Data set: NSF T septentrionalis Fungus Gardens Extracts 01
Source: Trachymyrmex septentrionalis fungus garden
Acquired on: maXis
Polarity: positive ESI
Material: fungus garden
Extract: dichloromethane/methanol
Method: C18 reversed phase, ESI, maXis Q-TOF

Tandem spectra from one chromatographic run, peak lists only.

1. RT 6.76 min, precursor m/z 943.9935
227.1035 13
240.1408 12
324.1874 15
338.2714 13
343.2108 12
357.9733 12
365.1380 18
398.3598 16
406.1930 11
409.1394 11
418.2786 21
445.1480 15
449.1187 18
467.2542 11
476.7569 17
507.5019 12
548.3107 19
552.5905 16
555.2900 17
560.2343 15
620.3027 10
621.0416 13
657.9918 13
671.3405 15
682.6371 24
683.6417 10
696.3414 13
697.1208 11
744.4078 11
750.0339 11
805.0822 11
875.4594 11
879.3871 14
908.0823 17
925.0999 12
943.9946 100

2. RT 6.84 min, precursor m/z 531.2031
203.0195 3
207.0791 3
220.1348 4
267.0958 5
285.1011 20
286.1055 5
287.1028 3
301.0870 4
303.1131 24
304.1123 5
305.0662 3
305.1898 4
321.0768 3
321.1452 3
324.2307 13
328.2888 5
340.2109 3
343.2428 4
360.9961 3
367.2804 3
386.2650 3
395.1450 3
396.1453 3
396.1967 3
413.1482 33
413.3552 3
421.2388 4
451.3347 9
452.3321 9
495.2245 68
495.2771 10
496.2340 23
497.2248 13
500.2196 3
511.2120 4
531.2023 100

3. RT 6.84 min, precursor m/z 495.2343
159.9515 6
167.9902 8
184.0743 100
189.0835 11
190.1188 16
226.0838 15
235.1534 6
243.1759 14
258.1060 12
301.0486 8
304.1544 11
306.0772 15
313.3085 10
327.1621 18
332.2911 18
345.1318 13
346.2104 14
351.1765 11
371.0730 9
373.1951 25
419.2569 15
431.2811 13
435.1564 14
447.2031 10
468.0981 12
495.2286 22

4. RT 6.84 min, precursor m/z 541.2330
203.0269 5
205.1205 4
279.1252 6
282.0986 5
284.1219 6
285.0971 9
285.2571 4
286.1083 3
293.9384 4
303.1148 5
304.1222 7
304.3758 4
311.1667 4
317.2102 3
351.1860 4
365.2632 4
367.1742 8
385.1886 3
391.1212 3
395.1634 4
403.2454 6
409.2998 6
413.1488 26
414.1518 7
463.0310 3
476.0712 5
479.2592 46
480.2642 26
481.2749 8
482.2533 5
483.3104 3
487.0725 5
495.2260 29
496.2223 4
497.2213 4
541.2307 100

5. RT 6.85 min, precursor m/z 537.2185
184.0793 23
212.1048 4
216.0761 11
217.0718 5
258.1510 8
268.0887 7
274.1207 6
303.2114 6
305.0683 9
313.0334 5
315.1503 8
324.2290 7
325.2384 11
342.2402 9
346.1764 9
362.1570 6
367.1426 10
370.2354 7
421.2357 4
428.2121 6
439.9071 4
442.2375 5
447.0897 8
447.2185 5
451.3263 10
452.3380 11
466.1101 5
474.2867 7
479.2622 100
480.2641 29
481.2898 4
483.2913 10
495.2187 10
503.8755 6
510.1290 9
534.4008 15

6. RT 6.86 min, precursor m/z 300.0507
184.9799 14
186.2106 11
199.1448 7
204.0022 8
211.1456 9
212.8563 12
263.1040 5
292.0434 9
298.3469 100

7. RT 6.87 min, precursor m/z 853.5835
179.0921 2
235.1647 3
279.1942 2
310.7576 2
343.8654 5
370.2067 2
392.7924 2
402.1363 4
405.1940 2
411.3184 4
419.2007 2
424.2770 3
453.4903 4
481.1844 2
498.7703 5
591.5239 3
630.8537 2
642.0788 2
667.2137 2
673.0901 4
675.9802 6
685.1257 2
699.3018 2
725.4627 2
772.1205 3
779.9420 2
791.0626 2
794.9225 2
795.3948 2
807.9977 30
809.0030 7
809.9989 4
812.4100 3
818.4502 2
850.0590 2
853.5851 100

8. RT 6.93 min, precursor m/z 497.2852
184.0743 24
229.0861 11
275.1128 8
287.1387 10
294.8448 10
301.2117 10
314.9088 9
322.1694 14
330.1321 8
331.2078 6
334.2357 7
335.1757 10
337.1917 7
354.8565 11
355.1487 6
355.2091 13
356.1672 10
357.1263 11
371.1512 7
371.2231 70
371.2711 12
372.2169 21
374.1504 7
378.1946 11
391.0154 13
396.3253 6
397.9049 6
446.1353 9
450.4562 9
462.2146 12
463.1808 9
463.9026 12
466.0927 5
480.2855 5
495.2930 10
497.2863 100

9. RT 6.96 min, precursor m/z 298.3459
177.0173 9
184.8974 12
186.2229 14
186.8277 12
187.2222 7
198.1369 10
203.1084 5
244.1340 7
253.1967 13
298.3491 100

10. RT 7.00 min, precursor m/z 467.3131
175.1067 11
204.8389 11
221.1315 14
229.0022 4
241.1927 4
243.9089 9
245.0945 15
254.8717 7
266.1668 12
283.0820 4
285.0768 12
302.2174 7
320.8712 11
324.8830 9
332.1622 8
335.2544 8
340.3335 8
341.2083 9
358.8647 7
359.2766 7
360.1762 6
365.1985 6
375.2085 10
396.1345 4
405.2265 13
407.2240 7
418.2992 9
421.0647 9
450.1247 11
453.1155 10
467.3103 100

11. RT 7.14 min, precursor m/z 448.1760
177.1634 7
179.0159 10
183.1209 5
211.1501 6
215.9351 6
225.1668 5
226.0168 7
233.0352 10
243.1693 7
255.2074 9
262.1816 9
280.7670 4
284.0773 6
298.8166 7
310.2132 9
331.1555 4
340.1440 6
343.0636 8
349.2618 7
352.1269 6
365.1259 5
381.0468 6
384.1879 5
389.2256 6
404.1872 100
405.1896 28
411.2077 6
428.3962 7

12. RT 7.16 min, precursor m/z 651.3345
192.0602 1
192.8443 1
206.9287 1
225.1105 1
227.9488 1
257.0787 1
257.1646 1
271.0997 1
293.0491 1
305.1723 1
310.0106 1
320.8539 1
346.0942 1
368.9431 1
377.2045 1
379.9164 1
388.2458 1
417.2322 1
421.2157 1
432.9623 1
448.1736 1
449.2011 1
456.3510 1
481.2603 1
486.8841 1
491.7986 1
508.1103 1
525.2739 1
531.2968 2
541.2867 1
553.3135 2
573.1027 1
579.3196 1
591.3073 1
629.3539 1
651.3343 100

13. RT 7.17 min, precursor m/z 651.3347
201.9596 1
207.9884 1
208.0409 1
225.0316 1
227.0624 1
255.2065 1
269.2420 1
283.7349 1
297.2439 1
309.1027 2
317.1638 1
319.1500 1
330.9773 1
338.7569 1
339.2161 1
342.2115 1
353.1260 1
355.2252 1
369.2485 1
373.1971 1
409.1898 1
409.8857 2
448.1801 2
451.3563 1
547.3232 1
591.3137 1
592.4134 1
593.1939 1
597.9431 1
609.3455 1
630.3426 1
631.3483 1
632.1899 1
632.4538 1
649.5223 1
651.3362 100

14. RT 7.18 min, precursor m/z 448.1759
173.0964 6
175.1177 4
183.1135 4
189.1587 3
191.1054 14
194.9803 3
207.2061 3
213.1610 8
214.1788 4
229.1598 4
232.0381 4
238.1747 5
241.1951 3
245.1917 4
247.1744 5
247.2425 6
251.1873 4
256.0050 3
269.1917 6
270.1927 8
281.1078 3
283.1968 3
287.2030 17
288.2017 8
325.2499 6
329.2669 3
343.2629 9
344.2661 3
349.1329 4
392.3488 4
404.1846 51
405.1793 4
410.3452 3
427.3587 10
428.3569 7
448.1769 100

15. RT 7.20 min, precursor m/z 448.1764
173.1280 4
179.0149 3
186.0146 4
193.0979 4
210.0584 4
212.1315 3
232.0389 16
237.1632 3
248.1601 3
251.1760 5
254.1722 3
269.1866 3
269.1999 4
284.1187 3
289.2121 5
304.1338 4
315.2328 4
318.3042 4
325.2508 5
327.2341 3
349.1731 4
357.1703 3
358.1711 3
376.1360 3
391.3502 6
393.2049 6
394.1882 4
404.1867 65
405.1855 21
406.1817 8
410.3830 4
427.3122 3
429.3551 4
433.1556 3
445.3670 3
448.1778 100

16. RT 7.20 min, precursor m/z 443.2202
175.1189 16
184.0473 25
186.0746 50
191.1081 25
198.0581 22
199.1498 15
201.1258 20
210.0588 43
211.0740 19
228.0723 17
241.1575 16
243.2048 15
247.1745 16
255.1753 16
269.1946 25
272.0576 100
273.0630 23
273.2584 25
277.0171 16
287.2073 38
290.2858 16
292.1713 15
315.1508 16
340.1602 16
357.1714 15
382.2017 34
383.2041 22
387.2187 20
391.3410 14
393.1979 39
396.3099 19
409.3427 16
414.3186 77
415.3309 23
427.3601 67
441.2882 15

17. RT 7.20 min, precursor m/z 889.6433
189.1297 17
197.1307 12
233.1745 13
240.1398 18
281.2521 12
293.0714 13
351.0970 11
376.0910 11
379.3206 15
414.2293 14
435.2264 12
441.8178 11
445.3843 14
448.1756 100
449.1719 21
453.2760 12
455.2812 25
457.2789 17
461.3165 13
464.1479 75
465.2356 26
466.3089 12
467.2624 15
467.2922 19
492.7322 18
510.7482 13
550.3398 12
589.2802 11
643.3419 17
688.7885 12
742.3884 12
773.3894 12
824.3309 17
855.8375 20
857.3304 16
874.0499 12

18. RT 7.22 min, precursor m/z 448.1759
173.0556 4
173.1337 17
179.0130 4
185.1346 8
225.0637 3
232.0392 7
251.1713 5
255.2108 7
313.0963 3
327.2292 4
362.0652 3
367.3161 4
404.1864 100
404.3279 3
405.1924 15
406.1784 5
445.3590 3
448.1779 98

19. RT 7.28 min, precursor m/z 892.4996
448.1746 29
449.1833 8
467.3129 100
468.3155 33
469.3188 6
485.3233 3

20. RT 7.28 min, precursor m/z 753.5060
229.1553 5
242.1951 4
248.9232 4
309.1839 4
322.2411 3
329.0492 5
329.1548 4
331.1720 7
337.7075 5
357.2525 5
379.3058 4
394.1883 4
448.1683 3
448.2068 3
449.1783 12
450.1587 7
451.1790 7
451.3098 4
453.3061 3
467.3106 100
468.3156 28
469.3152 10
469.3437 6
483.9501 3
505.2808 4
555.1899 4
568.9834 4
575.5179 5
597.3179 6
637.3409 4
667.3217 3
696.4257 5
710.5322 3
721.4771 4
723.9003 3
750.3292 4

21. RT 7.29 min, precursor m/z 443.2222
171.0999 66
173.0947 73
186.0774 49
197.1333 39
209.1305 38
210.0560 42
214.1302 38
218.2295 44
226.1663 40
228.0753 47
239.1727 39
241.1984 57
247.1724 60
250.1258 59
251.1770 51
254.1409 46
254.1974 56
257.1900 45
259.1592 50
259.1982 41
272.0616 100
283.0328 71
297.2217 58
301.1720 53
307.1100 56
322.2206 62
347.9709 68
353.1588 42
357.1750 44
369.2884 45
371.2929 60
382.3090 56
383.2491 42
396.3074 95
409.3428 44
427.3296 62

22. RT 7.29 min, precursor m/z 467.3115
192.1801 8
227.1273 6
228.0378 10
239.1390 8
250.0795 10
266.2751 4
274.8960 4
282.0946 5
294.1965 8
331.1665 4
331.2216 4
339.1703 8
355.1909 3
375.0865 5
378.1782 6
412.6784 8
449.8437 3
450.3079 5
465.2909 5
467.3119 100

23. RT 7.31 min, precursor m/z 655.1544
185.1367 6
205.1168 13
255.2288 9
287.1998 9
289.0743 6
303.2236 8
321.2378 12
324.2546 9
325.2159 22
327.2192 9
329.1422 8
345.1264 7
350.6640 7
354.9464 100
355.9363 7
356.9419 13
357.9519 9
365.1064 6
369.0279 7
395.9693 6
421.1029 8
457.2952 7
461.0717 8
488.1436 6
492.6602 9
493.0130 6
498.8262 7
533.2917 8
535.7881 7
539.2986 8
561.2014 7
571.1922 6
572.3699 7
611.9543 8
625.5611 6
653.4741 7

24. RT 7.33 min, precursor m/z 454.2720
184.1164 6
193.0461 5
224.1371 4
229.1268 4
232.0683 5
239.1416 100
240.1474 23
241.1448 4
246.8818 4
255.1337 5
278.1508 7
281.1493 11
283.1862 7
313.2690 11
314.1436 3
322.9066 7
327.1793 5
329.1604 6
339.3055 4
344.2101 3
393.1909 4
426.3137 6
440.2291 4

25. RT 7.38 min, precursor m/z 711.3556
199.0872 20
217.1205 100
223.1137 22
237.1395 22
263.2364 16
283.2617 19
284.2653 30
303.2285 14
372.3134 14
393.2059 16
405.1964 14
411.2260 13
413.2819 14
416.2195 22
446.2104 14
448.6830 14
521.2017 14
539.1985 17
545.3275 30
546.8317 21
557.2995 21
558.3314 25
560.2944 18
568.0824 17
570.3005 19
589.0226 18
593.0595 15
593.3563 20
609.3235 16
624.7755 23
651.3305 22
681.1736 14
707.4987 14
709.2151 15
709.3743 31
711.3575 43

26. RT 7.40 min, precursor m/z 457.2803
179.0536 15
181.0476 4
229.1603 9
277.1615 81
278.1652 11
279.1562 6
295.1718 100
296.1741 23
297.1751 7

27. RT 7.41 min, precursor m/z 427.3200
163.1197 65
175.1043 68
176.1092 81
183.1226 64
185.1309 66
195.1369 75
197.1395 68
202.0650 68
205.1159 95
211.1475 79
214.1048 75
222.1342 89
223.1469 68
225.1688 71
227.0750 100
239.1743 86
240.1441 72
245.0024 68
255.1692 61
255.2148 50
285.1818 85
285.2357 56
286.1880 87
295.0345 50
301.0478 53
305.2202 91
307.2331 75
315.2319 84
327.2866 93
331.1876 54
334.1600 78
377.2053 61
379.2949 52
388.3317 62
392.3414 71
425.2238 55

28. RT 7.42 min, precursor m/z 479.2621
177.0509 4
183.0837 11
184.0893 4
189.0510 57
205.0308 11
206.0374 14
209.0198 4
235.1086 3
255.0125 6
278.1661 5
280.8223 3
301.1598 8
302.1628 4
317.1526 20
318.1618 21
319.1678 19
350.1516 100
351.1562 16
352.1629 6
353.1537 3
366.1322 7
367.1390 41
368.1353 7
369.1376 9
477.3145 4
479.2627 31

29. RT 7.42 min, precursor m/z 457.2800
179.0529 20
180.0543 4
277.1619 87
278.1670 8
279.1710 4
295.1728 100
296.1759 26
297.1665 4

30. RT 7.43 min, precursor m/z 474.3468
173.0765 5
194.0706 5
199.0691 5
211.1374 4
213.0724 4
215.0736 4
217.1564 4
229.1556 7
269.8455 3
270.9879 5
277.1629 38
278.1672 18
279.1596 5
281.0753 3
295.1711 100
296.1721 13
297.1854 10
298.2805 3
299.2339 3
305.2421 4
325.1772 4
327.2424 3
353.1833 5
395.2035 4
396.1992 4
413.2581 4
430.3472 3
434.1816 8
439.2735 5
455.2753 3
457.1681 6
457.2023 3
472.2685 5
